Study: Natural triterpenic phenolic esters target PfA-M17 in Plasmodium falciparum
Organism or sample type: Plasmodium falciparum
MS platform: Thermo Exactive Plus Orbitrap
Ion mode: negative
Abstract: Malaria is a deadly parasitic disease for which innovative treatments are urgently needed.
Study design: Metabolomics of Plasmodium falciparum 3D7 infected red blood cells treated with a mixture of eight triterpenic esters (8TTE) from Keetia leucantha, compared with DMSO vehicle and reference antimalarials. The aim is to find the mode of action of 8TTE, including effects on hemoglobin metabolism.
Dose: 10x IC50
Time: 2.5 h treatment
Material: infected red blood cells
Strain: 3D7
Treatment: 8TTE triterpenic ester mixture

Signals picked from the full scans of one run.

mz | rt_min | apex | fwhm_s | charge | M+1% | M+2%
290.196 | 12.32 | 1.3e6 | 6 | 1 | 15 | -
303.227 | 12.32 | 7.2e5 | 7 | - | - | -
318.227 | 12.32 | 6.9e5 | 6 | 1 | 17 | -
387.285 | 12.32 | 6.7e5 | 14 | 1 | 23 | -
178.123 | 12.32 | 5.6e5 | 6 | - | - | -
357.274 | 12.32 | 4.6e5 | 38 | 1 | 22 | -
499.446 | 12.32 | 4.0e5 | 7 | 1 | 31 | -
372.274 | 12.32 | 3.9e5 | 8 | - | - | -
335.209 | 12.33 | 5.2e5 | 7 | - | - | -
302.232 | 12.33 | 3.8e5 | 9 | - | - | -
317.243 | 12.34 | 1.1e6 | 41 | 1 | 17 | -
251.050 | 12.35 | 2.5e6 | 22 | 1 | 11 | -
279.081 | 12.35 | 2.0e6 | 21 | 1 | 11 | -
247.173 | 12.35 | 8.0e5 | 35 | - | - | -
213.073 | 12.35 | 5.3e5 | 33 | - | - | -
307.112 | 12.35 | 4.9e5 | 22 | - | - | -
194.094 | 12.35 | 4.4e5 | 36 | - | - | -
229.055 | 12.36 | 8.3e5 | 26 | 1 | 9 | 16
201.024 | 12.36 | 5.5e5 | 33 | - | - | -
217.002 | 12.37 | 1.4e6 | 32 | - | - | -
235.117 | 12.38 | 1.5e6 | 195 | 1 | 12 | -
273.064 | 12.38 | 1.2e6 | 21 | - | - | -
245.033 | 12.39 | 1.9e6 | 23 | - | - | -
262.164 | 12.39 | 1.6e6 | 47 | 1 | 15 | -
185.021 | 12.39 | 9.3e5 | 24 | - | - | -
257.087 | 12.39 | 6.1e5 | 23 | - | - | -
131.071 | 12.39 | 4.4e5 | 28 | - | - | -
234.133 | 12.40 | 1.8e6 | 71 | - | - | -
373.305 | 12.40 | 7.6e5 | 47 | 1 | 22 | -
229.191 | 12.43 | 2.4e6 | 52 | - | - | -
129.055 | 12.43 | 1.3e6 | 25 | - | - | -
263.148 | 12.44 | 2.0e6 | 46 | 1 | 15 | -
389.300 | 12.44 | 3.9e5 | 45 | - | - | -
173.100 | 12.45 | 6.9e5 | 52 | - | - | -
265.167 | 12.45 | 4.8e5 | 42 | - | - | -
219.086 | 12.49 | 1.1e6 | 37 | - | - | -
217.107 | 12.52 | 1.9e6 | 106 | - | - | -
169.043 | 12.52 | 3.8e5 | 14 | - | - | -
245.138 | 12.55 | 1.3e6 | 36 | - | - | -
149.062 | 12.55 | 8.8e5 | 45 | - | - | -
247.117 | 12.55 | 6.3e5 | 47 | - | - | -
247.056 | 12.56 | 1.2e6 | 6 | 1 | 9 | -
161.081 | 12.56 | 4.6e5 | 26 | - | - | -
300.216 | 12.64 | 5.0e5 | 25 | 1 | 19 | -
261.071 | 12.65 | 5.8e5 | 17 | - | - | -
191.095 | 12.65 | 5.3e5 | 14 | - | - | -
275.087 | 12.66 | 1.2e6 | 6 | 1 | 10 | -
177.076 | 12.67 | 3.2e6 | 5 | - | - | -
123.032 | 12.68 | 4.6e5 | 5 | - | - | -
138.055 | 12.69 | 2.2e6 | 5 | 1 | 9 | -
182.045 | 12.69 | 1.2e6 | 5 | 1 | 9 | -
131.034 | 12.70 | 2.2e6 | 15 | 1 | 6 | -
192.095 | 12.71 | 3.9e6 | 9 | - | - | -
247.128 | 12.72 | 4.4e5 | 40 | 1 | 13 | -
230.175 | 12.73 | 3.2e6 | 59 | - | - | -
151.039 | 12.75 | 3.6e6 | 3 | 1 | 8 | -
177.076 | 12.75 | 3.1e6 | 2 | - | - | -
192.095 | 12.76 | 4.1e6 | 2 | - | - | -
174.112 | 12.78 | 9.5e5 | 139 | 1 | 10 | -
273.094 | 12.78 | 5.4e5 | 17 | - | - | -
171.065 | 12.78 | 4.7e5 | 24 | - | - | -
244.190 | 12.79 | 4.2e6 | 35 | 1 | 15 | -
132.029 | 12.79 | 1.6e6 | 2 | - | - | -
390.284 | 12.79 | 5.5e5 | 45 | 1 | 24 | -
177.076 | 12.79 | 3.4e6 | 5 | - | - | -
247.056 | 12.81 | 9.1e5 | 6 | 1 | 8 | -
257.038 | 12.84 | 2.0e6 | 7 | 1 | 8 | -
158.009 | 12.84 | 8.0e5 | 6 | - | - | -
187.060 | 12.84 | 7.0e5 | 6 | - | - | -
285.069 | 12.84 | 6.1e5 | 7 | - | - | -
197.017 | 12.84 | 5.7e5 | 7 | - | - | -
351.077 | 12.85 | 3.3e6 | 5 | 1 | 9 | -
373.059 | 12.85 | 1.3e6 | 5 | 1 | 13 | -
161.045 | 12.85 | 1.0e6 | 7 | 1 | 8 | -
176.032 | 12.85 | 6.0e5 | 6 | - | - | -
115.003 | 12.85 | 4.7e5 | 6 | - | - | -
158.118 | 12.86 | 2.7e6 | 3 | - | - | -
191.095 | 12.87 | 5.7e5 | 6 | - | - | -
158.118 | 12.89 | 3.0e6 | 10 | - | - | -
141.055 | 12.90 | 2.0e6 | 14 | - | - | -
147.029 | 12.90 | 1.4e6 | 8 | - | - | -
186.112 | 12.96 | 4.7e5 | 73 | - | - | -
202.107 | 12.97 | 2.5e6 | 10 | - | - | -
218.138 | 12.98 | 3.7e6 | 10 | - | - | -
177.076 | 12.98 | 2.6e6 | 9 | - | - | -
290.159 | 12.99 | 8.2e5 | 84 | - | - | -
115.039 | 12.99 | 8.1e5 | 20 | - | - | -
238.084 | 12.99 | 5.8e5 | 19 | - | - | -
147.065 | 13.00 | 9.2e5 | 20 | - | - | -
202.107 | 13.01 | 2.6e6 | 12 | 1 | 10 | -
310.198 | 13.01 | 1.1e6 | 14 | - | - | -
282.206 | 13.01 | 6.2e5 | 60 | 1 | 18 | -
227.175 | 13.01 | 5.7e5 | 51 | 1 | 16 | -
402.284 | 13.01 | 3.9e5 | 25 | 1 | 26 | -
289.216 | 13.01 | 3.8e5 | 28 | - | - | -
115.003 | 13.02 | 1.9e6 | 2 | - | - | -
262.128 | 13.02 | 1.3e6 | 24 | 1 | 13 | 5
404.300 | 13.02 | 5.5e5 | 26 | - | - | -
219.086 | 13.03 | 8.2e5 | 3 | - | - | -
215.016 | 13.06 | 9.4e5 | 6 | 1 | 8 | -
243.047 | 13.06 | 4.8e5 | 5 | - | - | -
158.118 | 13.07 | 2.5e6 | 39 | - | - | -
275.020 | 13.07 | 6.8e5 | 4 | - | - | -
157.050 | 13.11 | 1.1e6 | 15 | 1 | 9 | -
177.076 | 13.12 | 2.1e6 | 36 | - | - | -
129.019 | 13.12 | 1.5e6 | 5 | 1 | 5 | -
117.055 | 13.14 | 2.1e6 | 19 | 1 | 6 | -
302.098 | 13.15 | 5.3e5 | 5 | 1 | 12 | -
633.123 | 13.17 | 1.3e6 | 9 | 1 | 19 | -
306.065 | 13.17 | 1.0e6 | 5 | 2 | 23 | -
145.050 | 13.18 | 1.6e6 | 7 | 1 | 7 | -
141.016 | 13.19 | 4.3e6 | 3 | - | - | -
256.190 | 13.22 | 1.7e6 | 19 | 1 | 17 | -
229.199 | 13.24 | 3.1e6 | 8 | 1 | 7 | -
345.238 | 13.24 | 4.6e5 | 34 | 1 | 17 | -
145.086 | 13.25 | 4.2e6 | 17 | 1 | 8 | -
290.213 | 13.25 | 2.0e6 | 26 | - | - | -
154.086 | 13.25 | 1.0e6 | 75 | - | - | -
316.211 | 13.25 | 9.6e5 | 9 | 1 | 17 | -
219.086 | 13.25 | 8.3e5 | 9 | - | - | -
387.321 | 13.25 | 5.7e5 | 27 | - | - | -
159.065 | 13.26 | 3.8e6 | 13 | 1 | 8 | -
338.065 | 13.26 | 3.1e6 | 5 | 1 | 10 | 4
174.040 | 13.26 | 8.5e5 | 6 | - | - | -
354.059 | 13.30 | 3.4e6 | 6 | 1 | 10 | 4
275.087 | 13.30 | 2.7e6 | 6 | 1 | 11 | -
259.128 | 13.30 | 1.9e6 | 6 | 1 | 11 | -
304.175 | 13.31 | 2.1e6 | 64 | - | - | -
112.985 | 13.31 | 8.2e5 | 9 | - | - | -
268.190 | 13.31 | 6.4e5 | 62 | 1 | 19 | -
280.130 | 13.32 | 1.0e6 | 55 | 1 | 14 | 32
231.061 | 13.33 | 1.9e6 | 5 | 1 | 8 | -
245.076 | 13.33 | 1.2e6 | 5 | 1 | 9 | -
188.055 | 13.34 | 2.6e6 | 5 | 1 | 8 | -
243.061 | 13.34 | 4.7e5 | 5 | - | - | -
304.228 | 13.35 | 5.2e5 | 17 | 1 | 19 | -
242.211 | 13.36 | 3.6e6 | 18 | 1 | 16 | -
156.102 | 13.36 | 1.7e6 | 78 | - | - | -
332.206 | 13.36 | 9.6e5 | 65 | 1 | 17 | -
219.086 | 13.36 | 8.1e5 | 22 | - | - | -
314.232 | 13.36 | 5.3e5 | 21 | - | - | -
275.149 | 13.36 | 4.5e5 | 116 | - | - | -
218.138 | 13.37 | 3.7e6 | 18 | - | - | -
197.078 | 13.37 | 3.1e6 | 26 | - | - | -
145.050 | 13.37 | 1.7e6 | 7 | 1 | 8 | -
163.024 | 13.37 | 3.9e5 | 6 | - | - | -
191.087 | 13.37 | 3.9e5 | 8 | - | - | -
135.011 | 13.38 | 6.7e5 | 5 | - | - | -
161.081 | 13.40 | 3.8e6 | 5 | - | - | -
129.019 | 13.40 | 3.4e6 | 7 | 1 | 6 | -
528.265 | 13.41 | 3.1e6 | 6 | 1 | 24 | 4
210.149 | 13.41 | 9.1e5 | 26 | 1 | 16 | -
161.045 | 13.42 | 7.4e5 | 9 | - | - | -
143.034 | 13.42 | 5.8e5 | 7 | - | - | -
341.243 | 13.42 | 5.2e5 | 48 | 1 | 21 | -
145.013 | 13.43 | 4.3e6 | 2 | - | - | -
187.097 | 13.43 | 1.3e6 | 7 | 1 | 10 | -
191.086 | 13.43 | 9.4e5 | 4 | - | - | -
190.054 | 13.46 | 1.0e6 | 6 | - | - | -
131.071 | 13.47 | 1.4e6 | 24 | 1 | 6 | -
376.134 | 13.47 | 6.2e5 | 5 | 1 | 15 | -
273.094 | 13.47 | 5.7e5 | 9 | - | - | -
166.995 | 13.47 | 5.2e5 | 5 | - | - | -
230.138 | 13.47 | 3.9e5 | 30 | - | - | -
288.180 | 13.48 | 1.0e6 | 107 | - | - | -
218.138 | 13.50 | 3.6e6 | 6 | - | - | -
369.274 | 13.51 | 4.9e5 | 26 | - | - | -
274.165 | 13.51 | 3.3e6 | 32 | - | - | -
401.336 | 13.51 | 7.1e5 | 16 | - | - | -
272.222 | 13.51 | 6.5e5 | 21 | - | - | -
320.206 | 13.51 | 5.4e5 | 22 | - | - | -
185.081 | 13.51 | 5.0e5 | 15 | - | - | -
219.122 | 13.51 | 4.1e5 | 38 | - | - | -
245.076 | 13.52 | 5.3e5 | 5 | - | - | -
175.060 | 13.53 | 3.8e5 | 12 | - | - | -
128.017 | 13.54 | 1.3e6 | 5 | - | - | -
299.232 | 13.54 | 1.0e6 | 19 | 1 | 18 | -
243.122 | 13.54 | 6.2e5 | 10 | - | - | -
145.050 | 13.55 | 2.2e6 | 7 | 1 | 7 | -
214.144 | 13.55 | 6.9e5 | 23 | - | - | -
275.168 | 13.55 | 4.9e5 | 37 | - | - | -
297.217 | 13.56 | 3.8e5 | 30 | - | - | -
218.138 | 13.57 | 3.7e6 | 6 | - | - | -
302.196 | 13.57 | 1.1e6 | 31 | - | - | -
317.195 | 13.57 | 6.5e5 | 18 | 1 | 16 | -
158.081 | 13.58 | 8.3e5 | 13 | 1 | 7 | -
292.175 | 13.58 | 7.1e5 | 22 | - | - | -
286.164 | 13.59 | 8.6e5 | 19 | 1 | 16 | -
215.091 | 13.59 | 4.0e5 | 6 | - | - | -
289.164 | 13.60 | 2.1e6 | 20 | 1 | 16 | -
604.067 | 13.60 | 8.3e5 | 6 | 1 | 26 | -
142.086 | 13.60 | 7.6e5 | 25 | - | - | -
386.031 | 13.61 | 9.9e5 | 5 | 1 | 10 | 9
587.027 | 13.61 | 5.7e5 | 5 | 1 | 19 | -
275.016 | 13.63 | 2.8e6 | 3 | - | - | -
199.006 | 13.63 | 1.1e6 | 6 | 1 | 9 | -
163.024 | 13.64 | 1.2e6 | 5 | 1 | 5 | -
275.087 | 13.64 | 4.4e5 | 6 | - | - | -
402.009 | 13.65 | 9.0e5 | 5 | 1 | 10 | -
606.071 | 13.66 | 3.8e6 | 5 | 1 | 17 | 5
274.165 | 13.66 | 3.2e6 | 3 | - | - | -
149.008 | 13.66 | 1.7e6 | 6 | - | - | -
205.034 | 13.66 | 8.8e5 | 6 | 1 | 8 | -
233.102 | 13.67 | 4.3e6 | 4 | - | - | -
155.070 | 13.67 | 9.8e5 | 13 | - | - | -
240.159 | 13.68 | 1.4e6 | 6 | 1 | 14 | -
212.128 | 13.68 | 8.6e5 | 9 | 1 | 11 | -
172.133 | 13.68 | 4.7e5 | 11 | - | - | -
127.076 | 13.68 | 4.5e5 | 32 | - | - | -
182.117 | 13.68 | 4.5e5 | 13 | - | - | -
175.096 | 13.68 | 4.1e5 | 10 | - | - | -
272.149 | 13.68 | 4.0e5 | 13 | - | - | -
159.065 | 13.69 | 3.2e6 | 6 | 1 | 7 | -
265.081 | 13.69 | 5.6e5 | 4 | - | - | -
382.098 | 13.69 | 4.9e5 | 3 | - | - | -
125.060 | 13.69 | 4.0e5 | 16 | - | - | -
196.937 | 13.70 | 1.6e6 | 5 | - | - | -
147.029 | 13.70 | 1.0e6 | 5 | 1 | 7 | -
136.076 | 13.70 | 6.0e5 | 8 | - | - | -
256.958 | 13.70 | 4.6e5 | 5 | - | - | -
250.120 | 13.70 | 4.5e5 | 32 | - | - | -
450.979 | 13.70 | 4.3e5 | 5 | - | - | -
268.131 | 13.71 | 1.7e6 | 17 | 1 | 14 | 36
548.864 | 13.71 | 9.9e5 | 18 | - | - | -
115.003 | 13.71 | 4.5e5 | 4 | - | - | -
127.585 | 13.72 | 1.5e6 | 2 | - | - | -
193.034 | 13.72 | 4.1e5 | 5 | - | - | -
174.958 | 13.74 | 4.1e6 | 5 | - | - | -
138.970 | 13.74 | 9.3e5 | 3 | - | - | -
625.854 | 13.74 | 4.4e5 | 5 | - | - | -
350.909 | 13.74 | 3.0e6 | 6 | - | - | -
358.904 | 13.74 | 2.0e6 | 9 | - | - | -
534.867 | 13.74 | 9.2e5 | 8 | - | - | -
690.913 | 13.74 | 4.9e5 | 6 | - | - | -
214.967 | 13.75 | 4.1e5 | 10 | - | - | -
801.817 | 13.75 | 3.9e5 | 6 | - | - | -
158.949 | 13.75 | 3.8e5 | 5 | - | - | -
614.863 | 13.76 | 4.0e6 | 7 | 1 | 10 | -
200.952 | 13.76 | 1.9e6 | 11 | - | - | -
127.585 | 13.77 | 2.4e6 | 5 | - | - | -
143.070 | 13.77 | 1.5e6 | 6 | - | - | -
739.389 | 13.77 | 1.1e6 | 7 | - | - | -
915.352 | 13.77 | 1.1e6 | 7 | 1 | 16 | -
157.948 | 13.77 | 4.7e5 | 10 | - | - | -
615.365 | 13.77 | 4.1e5 | 6 | 2 | 99 | -
553.337 | 13.77 | 4.1e5 | 11 | - | - | -
536.911 | 13.78 | 2.6e6 | 5 | 1 | 8 | 4
191.019 | 13.78 | 2.1e6 | 6 | - | - | -
966.789 | 13.78 | 1.7e6 | 5 | - | - | -
827.371 | 13.78 | 1.2e6 | 8 | 1 | 11 | -
943.383 | 13.78 | 1.2e6 | 4 | 1 | 24 | -
791.328 | 13.78 | 9.7e5 | 5 | 2 | 111 | -
174.626 | 13.78 | 7.7e5 | 6 | - | - | -
855.401 | 13.78 | 6.8e5 | 7 | 1 | 23 | -
357.908 | 13.78 | 5.8e5 | 8 | - | - | -
131.070 | 13.78 | 5.6e5 | 3 | - | - | -
199.956 | 13.78 | 5.2e5 | 11 | - | - | -
767.420 | 13.78 | 4.9e5 | 5 | - | - | -
879.309 | 13.78 | 4.7e5 | 6 | - | - | -
514.950 | 13.79 | 1.2e6 | 9 | 1 | 11 | -
370.976 | 13.79 | 1.1e6 | 4 | - | - | -
703.347 | 13.79 | 9.8e5 | 7 | 1 | 12 | -
651.408 | 13.79 | 7.8e5 | 6 | - | - | -
713.836 | 13.79 | 4.7e5 | 17 | - | - | -
350.928 | 13.80 | 2.7e6 | 7 | - | - | -
127.585 | 13.80 | 2.2e6 | 2 | - | - | -
338.987 | 13.80 | 1.9e6 | 11 | 1 | 7 | -
161.081 | 13.80 | 8.3e5 | 8 | - | - | -
189.076 | 13.80 | 8.0e5 | 6 | - | - | -
174.944 | 13.80 | 5.6e5 | 7 | - | - | -
186.934 | 13.82 | 1.2e6 | 6 | - | - | -
264.950 | 13.82 | 9.8e5 | 5 | - | - | -
274.980 | 13.82 | 9.5e5 | 4 | - | - | -
174.978 | 13.82 | 7.8e5 | 7 | - | - | -
174.946 | 13.82 | 5.8e5 | 2 | - | - | -
174.942 | 13.82 | 5.8e5 | 7 | - | - | -
129.055 | 13.82 | 4.3e5 | 5 | - | - | -
550.840 | 13.83 | 1.2e6 | 6 | 1 | 7 | -
205.034 | 13.83 | 1.2e6 | 6 | - | - | -
538.861 | 13.83 | 9.0e5 | 6 | 1 | 15 | -
626.842 | 13.83 | 7.1e5 | 6 | 1 | 11 | -
714.824 | 13.83 | 5.2e5 | 6 | - | - | -
579.793 | 13.83 | 4.6e5 | 15 | - | - | -
174.893 | 13.84 | 1.0e6 | 5 | - | - | -
726.803 | 13.84 | 8.4e5 | 5 | - | - | -
374.877 | 13.85 | 3.5e6 | 7 | 1 | 3 | 3
450.879 | 13.85 | 6.9e5 | 6 | - | - | -
175.018 | 13.86 | 9.5e5 | 4 | - | - | -
174.960 | 13.87 | 3.1e6 | 6 | - | - | -
918.027 | 13.87 | 5.9e5 | 5 | - | - | -
202.035 | 13.87 | 4.4e5 | 6 | - | - | -
742.064 | 13.88 | 1.0e6 | 6 | 1 | 25 | 7
159.065 | 13.89 | 1.3e6 | 4 | - | - | -
111.008 | 13.89 | 6.0e5 | 3 | - | - | -
201.411 | 13.89 | 4.8e5 | 20 | - | - | -
218.138 | 13.90 | 3.0e6 | 6 | - | - | -
131.071 | 13.90 | 2.8e6 | 8 | 1 | 7 | -
173.081 | 13.90 | 2.6e6 | 12 | - | - | -
246.060 | 13.91 | 2.8e6 | 5 | 1 | 12 | -
366.981 | 13.91 | 9.7e5 | 7 | 1 | 10 | -
403.830 | 13.92 | 1.2e6 | 37 | - | - | -
176.959 | 13.92 | 2.8e6 | 18 | - | - | -
191.037 | 13.92 | 4.3e5 | 3 | - | - | -
159.065 | 13.93 | 1.8e6 | 7 | - | - | -
402.993 | 13.93 | 1.6e6 | 5 | 1 | 13 | -
191.023 | 13.93 | 1.2e6 | 7 | 1 | 7 | 13
136.076 | 13.93 | 1.0e6 | 11 | 1 | 8 | -
320.976 | 13.93 | 5.8e5 | 5 | - | - | -
442.015 | 13.93 | 4.9e5 | 5 | - | - | -
578.956 | 13.93 | 4.3e5 | 5 | - | - | -
174.113 | 13.93 | 4.2e5 | 56 | - | - | -
217.015 | 13.93 | 4.2e5 | 9 | - | - | -
232.045 | 13.94 | 1.2e6 | 5 | 1 | 10 | -
173.004 | 13.95 | 5.7e5 | 3 | - | - | -
275.016 | 13.95 | 4.3e5 | 5 | - | - | -
218.138 | 13.96 | 3.5e6 | 6 | - | - | -
140.966 | 13.97 | 6.0e5 | 2 | - | - | -
111.008 | 13.98 | 2.2e6 | 7 | 1 | 6 | -
196.922 | 13.98 | 1.0e6 | 2 | - | - | -
348.971 | 13.98 | 7.1e5 | 6 | 1 | 10 | -
174.939 | 13.98 | 5.1e5 | 3 | - | - | -
155.071 | 13.99 | 4.1e6 | 4 | - | - | -
154.998 | 13.99 | 1.5e6 | 6 | 1 | 5 | -
174.972 | 13.99 | 7.8e5 | 3 | - | - | -
270.975 | 14.00 | 3.2e6 | 5 | 1 | 6 | 5
196.922 | 14.01 | 1.6e6 | 5 | - | - | -
140.966 | 14.01 | 1.2e6 | 5 | - | - | -
115.039 | 14.01 | 6.8e5 | 9 | - | - | -
370.889 | 14.01 | 6.5e5 | 4 | - | - | -
624.849 | 14.02 | 1.1e6 | 6 | - | - | -
288.986 | 14.02 | 4.8e5 | 8 | - | - | -
203.055 | 14.05 | 7.1e5 | 6 | 1 | 10 | -
302.232 | 14.06 | 3.8e6 | 11 | 1 | 16 | -
218.138 | 14.06 | 3.8e6 | 3 | 1 | 12 | -
174.973 | 14.06 | 5.0e5 | 3 | - | - | -
344.028 | 14.06 | 4.2e5 | 4 | - | - | -
202.107 | 14.07 | 6.9e5 | 15 | - | - | -
174.939 | 14.07 | 6.6e5 | 4 | - | - | -
141.055 | 14.08 | 1.8e6 | 7 | 1 | 7 | -
347.169 | 14.08 | 1.6e6 | 6 | 1 | 18 | -
174.893 | 14.08 | 4.9e5 | 7 | - | - | -
174.973 | 14.08 | 4.1e5 | 3 | - | - | -
218.138 | 14.09 | 3.6e6 | 4 | 1 | 13 | -
406.242 | 14.10 | 5.9e5 | 9 | 1 | 21 | -
176.934 | 14.10 | 5.2e5 | 6 | - | - | -
131.071 | 14.12 | 3.4e6 | 5 | - | - | -
474.031 | 14.12 | 1.0e6 | 6 | 1 | 10 | -
338.987 | 14.12 | 6.7e5 | 7 | - | - | -
298.068 | 14.12 | 3.8e6 | 6 | 1 | 11 | 2
166.974 | 14.12 | 3.1e6 | 3 | - | - | -
173.078 | 14.12 | 6.1e5 | 8 | - | - | -
174.938 | 14.12 | 5.5e5 | 3 | - | - | -
174.972 | 14.12 | 4.9e5 | 4 | - | - | -
264.941 | 14.13 | 1.1e6 | 6 | - | - | -
154.965 | 14.13 | 6.1e5 | 6 | - | - | -
340.990 | 14.13 | 3.9e5 | 5 | - | - | -
342.937 | 14.14 | 1.0e6 | 5 | - | - | -
131.071 | 14.15 | 3.9e6 | 5 | 1 | 7 | -
218.138 | 14.15 | 3.6e6 | 25 | - | - | -
175.096 | 14.15 | 3.5e6 | 2 | - | - | -
158.118 | 14.15 | 2.5e6 | 48 | 1 | 9 | -
174.959 | 14.15 | 1.9e6 | 11 | - | - | -
268.190 | 14.15 | 1.5e6 | 10 | 1 | 15 | -
260.149 | 14.15 | 1.5e6 | 33 | 1 | 15 | -
246.170 | 14.15 | 1.1e6 | 55 | 1 | 15 | -
288.216 | 14.15 | 9.1e5 | 17 | 1 | 16 | -
200.128 | 14.15 | 9.0e5 | 13 | 1 | 12 | -
200.985 | 14.15 | 6.5e5 | 5 | - | - | -
350.909 | 14.15 | 5.0e5 | 10 | - | - | -
230.175 | 14.16 | 1.1e6 | 53 | 1 | 16 | -
200.952 | 14.16 | 9.2e5 | 30 | - | - | -
191.015 | 14.16 | 4.4e5 | 4 | - | - | -
189.076 | 14.17 | 7.1e5 | 15 | - | - | -
244.190 | 14.18 | 5.7e5 | 53 | - | - | -
145.086 | 14.20 | 3.1e6 | 10 | - | - | -
145.013 | 14.21 | 5.2e5 | 5 | - | - | -
235.117 | 14.21 | 4.8e5 | 60 | - | - | -
276.987 | 14.22 | 3.4e6 | 2 | - | - | -
161.081 | 14.22 | 3.2e6 | 4 | 1 | 9 | -
200.164 | 14.24 | 4.8e5 | 58 | - | - | -
161.081 | 14.25 | 3.3e6 | 6 | 1 | 8 | -
233.102 | 14.25 | 2.3e6 | 35 | - | - | -
143.071 | 14.25 | 1.8e6 | 11 | 1 | 9 | -
272.222 | 14.25 | 1.1e6 | 9 | 1 | 16 | -
158.081 | 14.25 | 9.5e5 | 6 | 1 | 8 | -
163.039 | 14.25 | 4.5e5 | 11 | - | - | -
601.983 | 14.26 | 1.7e6 | 5 | 1 | 12 | 5
219.086 | 14.26 | 4.0e5 | 26 | - | - | -
304.175 | 14.27 | 2.6e6 | 12 | - | - | -
332.206 | 14.27 | 5.1e5 | 46 | - | - | -
245.138 | 14.27 | 3.8e5 | 39 | - | - | -
203.091 | 14.30 | 5.1e5 | 17 | - | - | -
305.178 | 14.30 | 4.1e5 | 11 | - | - | -
378.248 | 14.31 | 6.6e5 | 9 | - | - | -
303.082 | 14.31 | 5.2e5 | 9 | - | - | -
291.180 | 14.31 | 4.1e5 | 6 | - | - | -
174.952 | 14.33 | 1.2e6 | 7 | - | - | -
319.174 | 14.33 | 3.8e5 | 8 | - | - | -
157.086 | 14.34 | 2.9e6 | 9 | 1 | 8 | -
501.425 | 14.34 | 6.7e5 | 7 | 1 | 33 | -
